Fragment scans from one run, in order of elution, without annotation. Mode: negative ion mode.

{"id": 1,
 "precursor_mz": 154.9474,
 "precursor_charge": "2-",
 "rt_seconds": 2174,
 "MZ": [172.958,170.400,154.947,150.559,130.128,119.863,118.111,118.018,111.081,104.693,99.688,98.473,86.311,85.422,83.145,78.693,73.290,72.993,70.459,70.180,67.979,65.577,62.160,59.013,56.708,55.823,55.709,52.092],
 "h": [56,10,999,10,9,10,9,10,10,11,10,12,9,9,9,10,9,16,9,9,9,9,10,10,9,9,9,10]}

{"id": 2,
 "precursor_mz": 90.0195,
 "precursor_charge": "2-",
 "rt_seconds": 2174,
 "MZ": [101.123,99.698,91.634,90.020,77.364,72.009,70.417,65.939,65.550,62.816,61.122,59.454,59.063,57.979,57.341,56.200,52.278],
 "h": [155,167,265,999,151,203,141,177,149,132,128,136,129,152,130,132,129]}

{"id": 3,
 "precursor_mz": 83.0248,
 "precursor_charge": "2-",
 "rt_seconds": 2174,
 "MZ": [104.170,103.597,100.454,83.025,80.870,77.227,70.660,65.014,58.334],
 "h": [63,69,55,999,52,52,59,130,56]}

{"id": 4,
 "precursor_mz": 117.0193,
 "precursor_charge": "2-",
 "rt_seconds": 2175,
 "MZ": [117.019,99.009,73.029],
 "h": [233,92,999]}

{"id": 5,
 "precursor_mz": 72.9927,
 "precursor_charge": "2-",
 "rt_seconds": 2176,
 "MZ": [86.376,75.604,75.529,72.993,67.967,59.302,53.465,50.882],
 "h": [7,7,7,999,7,8,8,6]}

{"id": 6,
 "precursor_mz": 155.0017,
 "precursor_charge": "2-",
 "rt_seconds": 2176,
 "MZ": [172.958,172.676,163.666,141.509,136.937,134.058,133.113,132.137,128.563,120.834,109.426,109.313,76.076,72.993,70.598,59.013,57.457,55.567,54.731,54.583,54.258,52.725,50.549],
 "h": [999,153,146,144,147,145,170,134,119,146,132,141,176,270,130,330,126,114,113,120,121,117,127]}

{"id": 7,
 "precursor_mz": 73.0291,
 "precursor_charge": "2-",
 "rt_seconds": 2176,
 "MZ": [84.464,80.402,73.029,63.836,63.112,55.638,54.383,53.181,53.003],
 "h": [10,9,999,8,8,7,8,8,8]}

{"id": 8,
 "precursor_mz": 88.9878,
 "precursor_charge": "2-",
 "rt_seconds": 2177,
 "MZ": [108.016,101.411,88.988,84.828,84.287,69.676,66.987,66.281,65.737,60.993,59.013,57.951,51.952],
 "h": [36,35,299,39,41,45,32,36,39,462,999,44,38]}

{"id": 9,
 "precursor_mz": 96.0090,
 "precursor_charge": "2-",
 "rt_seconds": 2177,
 "MZ": [113.891,108.427,96.009,94.400,82.930,77.969,70.920,68.014,58.252,56.210,55.642,52.019,50.232],
 "h": [66,64,999,75,63,571,65,137,57,56,57,286,67]}

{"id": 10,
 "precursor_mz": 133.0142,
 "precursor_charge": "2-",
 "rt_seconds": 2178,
 "MZ": [133.014,115.004,89.024,72.993,71.013,59.013],
 "h": [410,999,82,100,466,46]}

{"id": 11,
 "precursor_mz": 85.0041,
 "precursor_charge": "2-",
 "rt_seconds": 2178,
 "MZ": [102.894,85.004,77.642,74.396,70.708,69.693,63.097,62.526,62.058,58.481,57.993,54.825,54.785,54.429],
 "h": [11,999,11,11,12,13,10,10,10,10,97,9,11,9]}

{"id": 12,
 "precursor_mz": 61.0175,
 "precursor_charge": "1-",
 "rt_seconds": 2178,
 "MZ": [61.018,60.993,60.988],
 "h": [999,37,69]}

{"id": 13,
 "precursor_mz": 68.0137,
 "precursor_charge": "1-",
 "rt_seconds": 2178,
 "MZ": [68.014,65.998,50.003],
 "h": [999,28,587]}

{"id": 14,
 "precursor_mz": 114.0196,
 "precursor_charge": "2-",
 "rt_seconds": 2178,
 "MZ": [131.835,114.020,108.399,106.008,96.009,89.132,72.993,72.009,68.731,52.019,51.401],
 "h": [22,159,24,21,999,20,187,36,22,148,20]}

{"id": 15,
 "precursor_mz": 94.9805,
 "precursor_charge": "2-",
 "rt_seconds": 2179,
 "MZ": [94.981,76.970],
 "h": [496,999]}

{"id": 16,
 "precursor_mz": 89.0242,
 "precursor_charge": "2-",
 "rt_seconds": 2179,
 "MZ": [108.013,93.042,89.024,78.955,60.993,59.013,54.681,50.952],
 "h": [50,48,665,46,641,999,40,41]}

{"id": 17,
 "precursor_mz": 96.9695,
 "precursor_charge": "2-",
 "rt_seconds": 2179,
 "MZ": [96.970,78.959],
 "h": [220,999]}

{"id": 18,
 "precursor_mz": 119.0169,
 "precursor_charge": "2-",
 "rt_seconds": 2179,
 "MZ": [139.162,137.028,133.808,133.589,119.017,114.149,101.006,96.036,94.980,92.219,87.884,82.782,76.970,75.033,75.008,74.541,73.029,60.974,59.013,50.987],
 "h": [15,24,12,12,999,12,63,10,133,10,11,11,378,15,51,11,47,21,14,10]}

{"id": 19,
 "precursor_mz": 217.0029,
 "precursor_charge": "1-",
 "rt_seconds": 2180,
 "MZ": [217.003,174.993,59.013],
 "h": [81,430,999]}

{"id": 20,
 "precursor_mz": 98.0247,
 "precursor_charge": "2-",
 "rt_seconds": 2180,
 "MZ": [110.095,101.090,98.025,83.643,74.591,72.138,71.013,70.572,70.029,69.903,68.193,65.878,60.544,57.961,57.833,54.876,51.972,50.950],
 "h": [9,8,999,8,8,7,16,7,7,7,7,8,7,8,8,7,8,6]}

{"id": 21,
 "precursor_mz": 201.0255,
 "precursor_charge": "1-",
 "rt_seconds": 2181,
 "MZ": [201.026,159.015,157.036,125.097,59.013],
 "h": [65,37,82,20,999]}

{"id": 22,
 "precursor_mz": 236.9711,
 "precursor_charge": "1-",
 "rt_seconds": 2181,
 "MZ": [194.982,177.958,176.971,133.968,78.959,59.013],
 "h": [600,73,99,88,49,999]}

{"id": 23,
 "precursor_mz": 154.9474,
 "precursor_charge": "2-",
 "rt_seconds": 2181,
 "MZ": [172.958,172.552,154.947,138.543,130.202,127.440,122.714,111.056,109.905,109.010,98.058,96.787,85.764,84.460,84.045,76.372,76.004,74.584,72.993,68.599,65.002,64.830,59.013,55.966,54.360,50.997],
 "h": [42,10,999,9,10,9,11,12,10,9,9,10,7,8,12,8,7,9,11,10,7,9,9,9,7,8]}

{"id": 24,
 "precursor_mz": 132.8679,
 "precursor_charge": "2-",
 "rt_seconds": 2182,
 "MZ": [132.868,115.004,89.024,72.993,71.013,59.013],
 "h": [304,999,69,97,425,36]}

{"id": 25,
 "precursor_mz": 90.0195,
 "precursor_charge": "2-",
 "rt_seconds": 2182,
 "MZ": [101.903,90.020,86.066,84.662,80.570,75.993,75.372,73.923,72.992,67.051,59.920,52.796],
 "h": [136,999,119,121,162,141,133,143,123,128,123,105]}

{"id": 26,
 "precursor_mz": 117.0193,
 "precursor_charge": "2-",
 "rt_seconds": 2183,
 "MZ": [117.019,99.009,73.029],
 "h": [216,98,999]}

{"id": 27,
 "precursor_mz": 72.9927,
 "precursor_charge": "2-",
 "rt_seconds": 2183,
 "MZ": [72.993,71.031,70.797,57.882,57.150,55.343],
 "h": [999,7,6,6,5,6]}

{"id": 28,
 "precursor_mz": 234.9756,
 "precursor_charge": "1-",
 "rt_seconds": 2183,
 "MZ": [175.963,131.973,59.013],
 "h": [73,89,999]}

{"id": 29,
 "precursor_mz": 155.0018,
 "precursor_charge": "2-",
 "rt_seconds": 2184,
 "MZ": [172.958,115.450,85.477,83.057,81.058,73.794,72.993,69.587,68.465,62.945,62.759,62.374,61.930,61.435,59.823,59.013,57.354,57.012,56.184,55.225,53.794,52.754,51.356],
 "h": [999,120,109,121,148,128,189,104,108,102,101,111,99,99,108,228,98,102,116,117,98,108,99]}

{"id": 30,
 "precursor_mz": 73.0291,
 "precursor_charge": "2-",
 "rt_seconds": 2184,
 "MZ": [89.041,80.300,73.029,56.578,54.466,51.385],
 "h": [8,9,999,10,8,9]}

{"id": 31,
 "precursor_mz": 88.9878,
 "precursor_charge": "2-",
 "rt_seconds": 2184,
 "MZ": [92.624,88.988,82.370,77.368,62.954,62.029,61.168,60.993,60.566,59.013,53.382,51.312],
 "h": [52,307,45,42,51,42,41,598,42,999,47,38]}

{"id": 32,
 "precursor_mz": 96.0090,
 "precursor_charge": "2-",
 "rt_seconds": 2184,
 "MZ": [105.311,104.261,102.812,102.727,102.596,96.009,93.730,92.611,92.420,91.377,89.678,85.471,80.052,77.969,68.014,64.437,60.540,53.525,53.205,52.019],
 "h": [58,59,42,47,45,999,56,47,47,57,46,46,49,422,234,43,46,55,43,289]}

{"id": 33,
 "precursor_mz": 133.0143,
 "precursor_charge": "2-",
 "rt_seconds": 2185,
 "MZ": [133.014,115.004,89.024,72.993,71.013,59.013],
 "h": [379,999,77,93,446,30]}

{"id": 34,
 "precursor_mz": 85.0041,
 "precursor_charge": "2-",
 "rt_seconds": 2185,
 "MZ": [104.854,85.004,83.391,82.749,72.744,68.956,57.993,54.509],
 "h": [12,999,14,11,11,11,128,13]}

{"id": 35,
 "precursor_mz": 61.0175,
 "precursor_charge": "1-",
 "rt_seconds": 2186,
 "MZ": [61.018,60.993,60.988],
 "h": [999,41,74]}

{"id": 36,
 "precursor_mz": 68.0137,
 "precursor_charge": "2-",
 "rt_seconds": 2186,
 "MZ": [68.014,65.998,50.003],
 "h": [999,26,613]}

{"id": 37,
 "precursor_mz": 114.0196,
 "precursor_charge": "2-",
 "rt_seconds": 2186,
 "MZ": [131.668,129.715,114.020,111.887,108.143,102.461,96.009,73.748,72.993,72.009,52.019],
 "h": [21,22,92,25,21,21,999,21,235,37,75]}

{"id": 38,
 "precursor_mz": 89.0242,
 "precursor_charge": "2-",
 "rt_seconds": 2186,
 "MZ": [89.024,85.139,64.192,62.185,60.993,59.013,58.500,58.201,57.280,54.464],
 "h": [521,38,36,37,628,999,33,31,37,35]}

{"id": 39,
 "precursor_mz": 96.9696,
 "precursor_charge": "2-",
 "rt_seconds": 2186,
 "MZ": [96.970,78.959],
 "h": [218,999]}

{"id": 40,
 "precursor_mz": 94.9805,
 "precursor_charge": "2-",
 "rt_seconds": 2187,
 "MZ": [94.981,76.970],
 "h": [578,999]}

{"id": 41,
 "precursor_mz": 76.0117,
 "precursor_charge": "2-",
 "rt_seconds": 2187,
 "MZ": [90.661,87.981,80.424,76.012,73.996,69.846,69.693,66.777,57.287,56.723,56.118],
 "h": [26,25,19,999,40,20,23,22,20,19,21]}

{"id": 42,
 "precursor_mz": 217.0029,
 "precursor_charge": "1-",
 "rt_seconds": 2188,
 "MZ": [217.003,174.993,59.013],
 "h": [78,459,999]}

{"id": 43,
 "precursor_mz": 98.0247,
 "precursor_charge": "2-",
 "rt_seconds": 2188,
 "MZ": [104.366,98.025,79.557,64.971,62.164,57.508],
 "h": [9,999,7,8,10,7]}

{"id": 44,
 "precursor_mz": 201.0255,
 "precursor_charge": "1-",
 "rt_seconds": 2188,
 "MZ": [201.025,159.015,157.036,59.013],
 "h": [62,35,86,999]}

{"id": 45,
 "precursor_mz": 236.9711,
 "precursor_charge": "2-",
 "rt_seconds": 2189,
 "MZ": [194.982,177.958,176.971,133.968,78.959,59.013],
 "h": [565,64,88,83,44,999]}

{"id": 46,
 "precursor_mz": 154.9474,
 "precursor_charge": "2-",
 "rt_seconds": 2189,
 "MZ": [172.958,165.189,154.947,144.467,139.892,114.677,113.061,95.104,72.993,67.288,66.314,64.678,59.391,56.504,56.355,56.054,50.468,50.327],
 "h": [51,10,999,11,13,9,10,9,11,9,9,8,9,8,9,8,8,8]}

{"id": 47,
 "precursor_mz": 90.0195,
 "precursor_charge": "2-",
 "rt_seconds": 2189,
 "MZ": [95.414,92.346,90.020,76.460,75.442,72.660,69.886,63.107,61.685,56.244,55.295,52.405],
 "h": [371,394,999,363,411,318,383,416,343,410,308,358]}

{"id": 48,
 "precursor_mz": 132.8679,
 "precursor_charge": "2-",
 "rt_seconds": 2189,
 "MZ": [132.868,115.004,89.024,72.993,71.013,59.013],
 "h": [375,999,65,88,464,24]}

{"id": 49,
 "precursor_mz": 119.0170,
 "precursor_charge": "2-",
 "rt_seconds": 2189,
 "MZ": [137.028,119.017,117.138,117.001,104.480,101.006,100.306,98.634,98.353,94.981,93.315,76.970,75.033,75.008,73.029,60.975,59.967,50.489],
 "h": [21,999,12,26,13,32,12,15,12,172,15,431,25,70,68,23,13,10]}

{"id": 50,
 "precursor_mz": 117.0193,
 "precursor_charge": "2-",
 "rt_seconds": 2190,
 "MZ": [117.019,99.009,73.029],
 "h": [229,94,999]}

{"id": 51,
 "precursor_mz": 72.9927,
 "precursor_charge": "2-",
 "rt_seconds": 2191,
 "MZ": [85.272,83.594,82.528,78.436,77.478,77.180,72.993,70.620,50.394],
 "h": [7,9,6,7,7,6,999,8,7]}

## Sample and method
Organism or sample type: Mus musculus
Mass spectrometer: Thermo Exactive Plus Orbitrap
Preparation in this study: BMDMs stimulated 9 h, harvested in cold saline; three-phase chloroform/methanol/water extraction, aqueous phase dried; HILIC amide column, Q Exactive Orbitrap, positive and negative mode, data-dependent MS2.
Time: 9 h
Material: bone marrow-derived macrophages
Treatment: cystine starvation plus LPS
Method: HILIC, negative mode
Genotype: wild type
Title: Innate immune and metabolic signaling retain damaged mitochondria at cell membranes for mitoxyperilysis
